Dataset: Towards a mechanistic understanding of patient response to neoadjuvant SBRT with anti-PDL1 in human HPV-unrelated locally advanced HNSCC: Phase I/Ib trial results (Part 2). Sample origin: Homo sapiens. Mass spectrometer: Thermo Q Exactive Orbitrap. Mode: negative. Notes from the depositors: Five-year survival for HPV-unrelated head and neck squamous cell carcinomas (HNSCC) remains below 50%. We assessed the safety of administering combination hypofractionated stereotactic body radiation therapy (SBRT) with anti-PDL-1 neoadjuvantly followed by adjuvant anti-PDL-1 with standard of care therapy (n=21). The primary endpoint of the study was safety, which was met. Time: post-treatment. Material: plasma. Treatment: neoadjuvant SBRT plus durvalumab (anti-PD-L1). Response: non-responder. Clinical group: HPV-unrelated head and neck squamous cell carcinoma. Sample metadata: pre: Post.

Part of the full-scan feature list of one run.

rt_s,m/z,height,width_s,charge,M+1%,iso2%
205,103.016,3.5e5,4,-,-,-
211,106.040,1.9e7,28,1,6,-
211,131.035,3.6e6,58,-,-,-
211,83.024,3.3e6,40,1,3,-
211,90.008,3.1e6,38,1,4,-
211,92.024,2.1e6,38,-,-,-
211,107.035,1.9e6,28,-,-,-
211,145.051,1.8e6,50,1,7,-
211,93.008,1.6e6,32,1,4,-
211,108.019,1.4e6,38,-,-,-
211,65.013,1.2e6,38,-,-,-
211,157.051,1.2e6,53,1,8,4
211,130.040,1.1e6,54,1,8,-
211,118.040,9.4e5,53,1,6,-
211,99.019,8.4e5,38,-,-,-
211,133.051,8.3e5,58,1,6,5
211,91.029,8.0e5,38,1,5,-
211,132.055,7.8e5,58,1,8,20
211,120.055,6.9e5,58,-,-,-
211,172.062,6.2e5,51,1,9,6
211,121.051,5.8e5,37,1,6,23
211,124.050,5.0e5,38,-,-,-
211,159.066,4.9e5,53,-,-,-
211,184.062,4.7e5,38,-,-,-
211,109.039,4.5e5,38,-,-,-
211,102.008,4.3e5,38,-,-,-
211,144.019,4.3e5,38,-,-,-
211,171.067,4.3e5,51,-,-,-
211,103.016,4.2e5,11,-,-,-
211,147.066,4.2e5,40,1,8,-
211,186.041,4.1e5,38,1,10,-
211,94.003,3.7e5,38,-,-,-
211,107.011,3.7e5,22,-,-,-
211,97.003,3.7e5,32,-,-,-
211,186.078,3.5e5,32,1,13,-
211,172.025,3.4e5,38,-,-,-
211,196.062,3.4e5,38,1,10,8
211,144.055,2.9e5,51,-,-,-
211,136.050,2.8e5,54,-,-,-
211,121.027,2.6e5,38,-,-,-
211,213.089,2.4e5,26,-,-,-
211,163.061,2.3e5,40,-,-,-
211,68.013,2.3e5,28,-,-,-
211,98.023,2.0e5,11,-,-,-
211,225.089,1.9e5,26,-,-,-
211,166.015,1.8e5,38,-,-,-
215,141.019,1.1e6,38,-,-,-
215,155.035,6.5e5,38,-,-,-
215,142.040,2.6e5,53,-,-,-
215,169.051,2.6e5,50,-,-,-
215,198.078,2.5e5,32,-,-,-
215,148.050,2.4e5,54,-,-,-
215,211.073,2.2e5,51,-,-,-
215,184.026,2.1e5,38,-,-,-
220,283.264,1.9e7,3,1,19,2
220,567.535,5.1e5,3,1,40,-
221,379.252,2.6e5,3,1,19,-
222,309.280,7.4e5,3,1,20,-
222,80.000,3.6e5,38,-,-,-
226,112.984,7.1e5,2,-,-,-
226,343.995,5.2e5,3,1,13,-
226,375.294,3.4e5,2,1,25,-
226,128.034,3.3e5,2,-,-,-
226,840.576,2.5e5,2,1,53,-
226,118.924,2.3e5,3,-,-,-
226,842.591,2.0e5,2,1,50,-
226,88.003,1.9e5,4,-,-,-
226,116.927,7.8e6,11,-,-,-
226,141.016,3.4e6,2,1,4,-
226,158.938,1.4e6,2,-,-,-
226,127.000,1.3e6,2,-,-,-
226,121.028,1.0e6,2,1,6,-
226,117.927,9.6e5,10,1,7,-
226,816.577,6.1e5,2,1,48,-
226,156.990,4.4e5,2,-,-,-
226,761.582,3.7e5,2,1,45,12
226,114.933,3.4e5,4,-,-,-
226,187.097,3.4e5,2,-,-,-
226,100.932,3.4e5,2,-,-,-
226,818.591,3.3e5,2,1,44,12
226,844.608,2.8e5,2,1,53,19
226,173.082,2.6e5,2,1,9,-
226,115.919,2.4e5,2,-,-,-
226,802.561,2.1e5,3,1,44,-
226,72.992,1.9e5,3,-,-,-
227,312.823,5.6e6,3,1,2,-
227,106.040,4.5e6,2,1,5,-
227,126.904,4.2e6,4,-,-,-
227,194.905,1.6e6,1,-,-,-
227,89.023,1.3e6,35,-,-,-
227,132.055,7.6e5,2,1,8,-
227,124.050,5.9e5,3,1,5,3
227,120.055,5.6e5,2,1,7,-
227,121.051,4.8e5,1,-,-,-
227,133.051,4.2e5,1,-,-,-
227,147.066,3.4e5,2,-,-,-
227,82.040,3.4e5,3,-,-,-
227,255.233,3.2e5,15,1,18,-
227,130.040,2.9e5,2,-,-,-
227,157.051,2.6e5,2,-,-,-
